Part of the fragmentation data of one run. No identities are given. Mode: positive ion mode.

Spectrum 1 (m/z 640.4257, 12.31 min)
Dominant: m/z 109.127 227.010 266.032 283.329 302.327 304.066 314.325 507.501 529.646 570.454 638.083
Major: m/z 131.023 339.238 363.021 371.258 426.967 490.988 504.460 572.734 597.704 620.463 636.872

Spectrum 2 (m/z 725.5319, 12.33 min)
Dominant: m/z 685.434
Major: m/z 686.433
Minor: m/z 151.143 158.964 177.133 226.949 239.242 246.159 252.874 302.980 313.297 352.808 357.146 441.242 451.197 469.275 497.301 522.582 551.825 657.354 687.453 721.497

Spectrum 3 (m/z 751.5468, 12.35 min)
Dominant: m/z 709.376 710.378
Major: m/z 226.950 430.920 469.284 711.373
Minor: m/z 158.964 211.207 265.963 285.244 286.251 339.293 422.317 447.896 468.329 470.285 523.325 693.342 696.380 704.180 712.388 718.309

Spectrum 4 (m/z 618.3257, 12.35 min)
Dominant: m/z 315.057 317.055
Major: m/z 333.069 521.225 523.220 577.290
Minor: m/z 192.143 226.947 265.956 279.181 316.060 318.059 334.068 335.068 522.231 524.225 562.240 564.252 578.292 579.288 580.283 615.344

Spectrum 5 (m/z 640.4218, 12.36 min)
Dominant: m/z 638.455 640.413
Major: m/z 46.960 121.091 135.000 218.924 280.966 283.266 331.142 353.281 371.175 375.199 432.915 482.510 506.877 507.159 522.544 569.267 570.317 571.449 624.559 638.615

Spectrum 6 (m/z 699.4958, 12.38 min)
Dominant: m/z 226.951 430.917
Major: m/z 362.927 498.903
Minor: m/z 158.964 159.968 271.910 292.890 294.938 298.974 405.303 447.314 461.050 466.525 527.414 528.411 566.889 589.571 613.444 614.452 634.875 697.191

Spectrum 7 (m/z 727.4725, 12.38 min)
Dominant: m/z 685.439
Major: m/z 686.445 725.521
Minor: m/z 158.967 198.065 226.949 231.080 319.217 352.889 362.942 453.868 496.780 497.301 562.820 589.359 657.379 658.364 660.533 685.558 687.451 725.672 725.772

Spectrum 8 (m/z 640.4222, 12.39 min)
Dominant: m/z 640.416
Major: m/z 158.966 226.950 265.964 265.993 283.263 464.286 554.297 636.962
Minor: m/z 109.107 134.091 160.971 361.234 375.227 430.918 435.093 469.002 536.348 553.294 637.351 637.699 637.781

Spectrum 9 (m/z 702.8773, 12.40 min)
Dominant: m/z 226.953 430.916
Major: m/z 158.968 362.931 566.892
Minor: m/z 129.990 186.087 208.765 226.906 248.255 265.965 329.931 400.390 431.925 432.937 447.297 466.558 498.902 639.597 699.480 700.482 701.054

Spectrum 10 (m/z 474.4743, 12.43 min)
Dominant: m/z 471.324 472.492
Major: m/z 149.019 153.055 158.965 269.211 270.973 337.107 337.878 337.929 362.875 373.211 388.192 427.291 428.278 430.308 433.203 434.322 441.255 459.271 471.252
Minor: m/z 227.958

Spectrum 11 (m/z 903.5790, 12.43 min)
Dominant: m/z 226.950
Major: m/z 158.965 362.927 430.919 452.482 498.902 565.251 581.277 625.260 626.261 770.845
Minor: m/z 265.964 466.527 503.255 507.233 555.239 563.232 607.239 624.261 627.261 837.463 859.578

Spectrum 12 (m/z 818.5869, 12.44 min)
Dominant: m/z 226.949 815.507 816.516
Major: m/z 176.988 187.061 235.175 242.932 256.961 265.958 268.092 294.938 308.210 337.191 353.276 362.923 466.543 469.387 542.328 549.515 751.513 752.539 758.546

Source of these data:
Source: Cyanobacteria
Mass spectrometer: maXis
Study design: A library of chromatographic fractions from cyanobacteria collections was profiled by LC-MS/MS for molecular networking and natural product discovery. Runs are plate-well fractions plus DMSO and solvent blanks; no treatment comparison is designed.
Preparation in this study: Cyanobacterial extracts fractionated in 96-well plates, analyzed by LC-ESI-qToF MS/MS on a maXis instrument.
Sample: method: LC-ESI-qToF MS/MS, maXis
Title: Cyanobacteria
